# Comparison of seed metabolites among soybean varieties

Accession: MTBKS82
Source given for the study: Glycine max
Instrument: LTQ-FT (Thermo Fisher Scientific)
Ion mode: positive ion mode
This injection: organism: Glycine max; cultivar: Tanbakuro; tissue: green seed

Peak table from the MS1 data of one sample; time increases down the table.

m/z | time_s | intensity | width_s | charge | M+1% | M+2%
609.295 | 2204 | 3.4e3 | 242 | - | - | -
369.255 | 2204 | 1.1e3 | 47 | - | - | -
1118.899 | 2204 | 1.0e3 | 31 | - | - | -
304.647 | 2204 | 8.8e2 | 18 | - | - | -
380.022 | 2207 | 1.3e3 | 144 | - | - | -
405.197 | 2207 | 8.4e2 | 24 | - | - | -
610.232 | 2207 | 8.4e2 | 13 | - | - | -
378.039 | 2209 | 3.5e3 | 9 | - | - | -
715.541 | 2209 | 1.8e3 | 18 | - | - | -
1139.568 | 2209 | 1.1e3 | 47 | - | - | -
714.639 | 2209 | 8.8e2 | 24 | - | - | -
1119.556 | 2209 | 7.9e2 | 18 | - | - | -
376.019 | 2211 | 2.3e3 | 20 | - | - | -
559.353 | 2211 | 1.4e3 | 86 | - | - | -
369.760 | 2211 | 1.0e3 | 15 | - | - | -
1120.756 | 2213 | 1.3e3 | 31 | - | - | -
376.054 | 2213 | 9.5e2 | 18 | - | - | -
1120.789 | 2213 | 8.4e2 | 55 | - | - | -
540.947 | 2215 | 4.2e3 | 18 | - | - | -
717.527 | 2215 | 2.3e3 | 134 | - | - | -
714.440 | 2215 | 7.8e2 | 51 | - | - | -
1140.747 | 2217 | 1.6e3 | 36 | - | - | -
709.463 | 2217 | 1.1e3 | 24 | - | - | -
685.448 | 2217 | 1.0e3 | 35 | - | - | -
451.282 | 2217 | 1.0e3 | 19 | - | - | -
236.184 | 2220 | 2.7e3 | 9 | - | - | -
369.255 | 2220 | 2.0e3 | 50 | - | - | -
369.261 | 2220 | 1.0e3 | 31 | - | - | -
377.020 | 2220 | 9.3e2 | 11 | - | - | -
378.015 | 2222 | 2.2e3 | 11 | - | - | -
709.447 | 2222 | 1.6e3 | 20 | - | - | -
1123.555 | 2222 | 1.1e3 | 35 | - | - | -
378.050 | 2222 | 1.0e3 | 24 | - | - | -
377.046 | 2222 | 9.4e2 | 15 | - | - | -
359.756 | 2224 | 1.7e3 | 32 | - | - | -
357.268 | 2224 | 1.3e3 | 40 | - | - | -
1125.716 | 2224 | 1.2e3 | 11 | - | - | -
740.462 | 2224 | 1.1e3 | 48 | - | - | -
716.510 | 2224 | 1.1e3 | 19 | - | - | -
1132.831 | 2224 | 1.0e3 | 58 | - | - | -
610.309 | 2224 | 9.8e2 | 70 | - | - | -
609.268 | 2226 | 2.2e3 | 35 | - | - | -
1118.598 | 2226 | 1.1e3 | 21 | - | - | -
710.484 | 2228 | 4.0e3 | 36 | - | - | -
782.573 | 2228 | 1.8e3 | 78 | - | - | -
1104.709 | 2228 | 1.5e3 | 96 | - | - | -
711.460 | 2228 | 1.4e3 | 39 | - | - | -
1140.575 | 2228 | 8.6e2 | 21 | - | - | -
378.015 | 2230 | 2.6e3 | 10 | - | - | -
304.641 | 2230 | 1.6e3 | 71 | - | - | -
609.230 | 2230 | 1.4e3 | 96 | - | - | -
609.243 | 2230 | 1.4e3 | 92 | - | - | -
780.529 | 2230 | 1.1e3 | 30 | - | - | -
236.178 | 2230 | 1.0e3 | 28 | - | - | -
781.474 | 2230 | 9.6e2 | 21 | - | - | -
607.263 | 2230 | 9.3e2 | 12 | - | - | -
519.290 | 2230 | 8.6e2 | 12 | - | - | -
1119.557 | 2230 | 7.4e2 | 12 | - | - | -
1118.690 | 2232 | 5.1e3 | 216 | - | - | -
715.510 | 2232 | 3.7e3 | 115 | - | - | -
781.571 | 2232 | 1.8e3 | 25 | - | - | -
780.585 | 2232 | 1.2e3 | 17 | - | - | -
738.370 | 2232 | 1.2e3 | 27 | - | - | -
1118.510 | 2232 | 8.4e2 | 18 | - | - | -
782.558 | 2234 | 2.1e3 | 42 | - | - | -
1255.823 | 2234 | 2.0e3 | 14 | 1 | 82 | -
519.309 | 2234 | 1.9e3 | 10 | - | - | -
1102.622 | 2234 | 1.5e3 | 32 | - | - | -
518.271 | 2234 | 1.4e3 | 12 | - | - | -
259.168 | 2234 | 1.3e3 | 8 | - | - | -
259.160 | 2236 | 3.7e3 | 14 | - | - | -
259.158 | 2236 | 2.6e3 | 16 | - | - | -
1102.535 | 2236 | 1.1e3 | 38 | - | - | -
379.032 | 2236 | 9.3e2 | 36 | - | - | -
332.272 | 2236 | 9.1e2 | 19 | - | - | -
259.151 | 2238 | 1.1e3 | 8 | - | - | -
739.421 | 2238 | 1.0e3 | 74 | - | - | -
610.299 | 2238 | 9.1e2 | 12 | - | - | -
518.363 | 2240 | 1.3e3 | 14 | - | - | -
520.340 | 2242 | 1.3e3 | 23 | - | - | -
739.589 | 2242 | 1.1e3 | 44 | - | - | -
1123.760 | 2242 | 1.0e3 | 29 | - | - | -
376.306 | 2245 | 4.2e3 | 9 | - | - | -
609.268 | 2245 | 2.0e3 | 14 | - | - | -
715.542 | 2245 | 1.5e3 | 21 | - | - | -
740.487 | 2245 | 1.3e3 | 15 | - | - | -
188.017 | 2245 | 1.3e3 | 38 | - | - | -
810.393 | 2245 | 1.3e3 | 25 | - | - | -
1132.703 | 2245 | 9.9e2 | 31 | - | - | -
332.283 | 2247 | 1.5e3 | 15 | - | - | -
1119.601 | 2247 | 1.4e3 | 62 | - | - | -
1102.791 | 2247 | 1.1e3 | 15 | - | - | -
711.462 | 2247 | 9.5e2 | 21 | - | - | -
1119.691 | 2249 | 4.3e3 | 29 | - | - | -
1139.699 | 2249 | 2.1e3 | 107 | - | - | -
810.327 | 2249 | 1.1e3 | 31 | - | - | -
332.280 | 2251 | 4.9e3 | 27 | - | - | -
728.522 | 2251 | 1.4e3 | 15 | - | - | -
1103.758 | 2251 | 9.5e2 | 13 | - | - | -
236.184 | 2253 | 3.0e3 | 29 | - | - | -
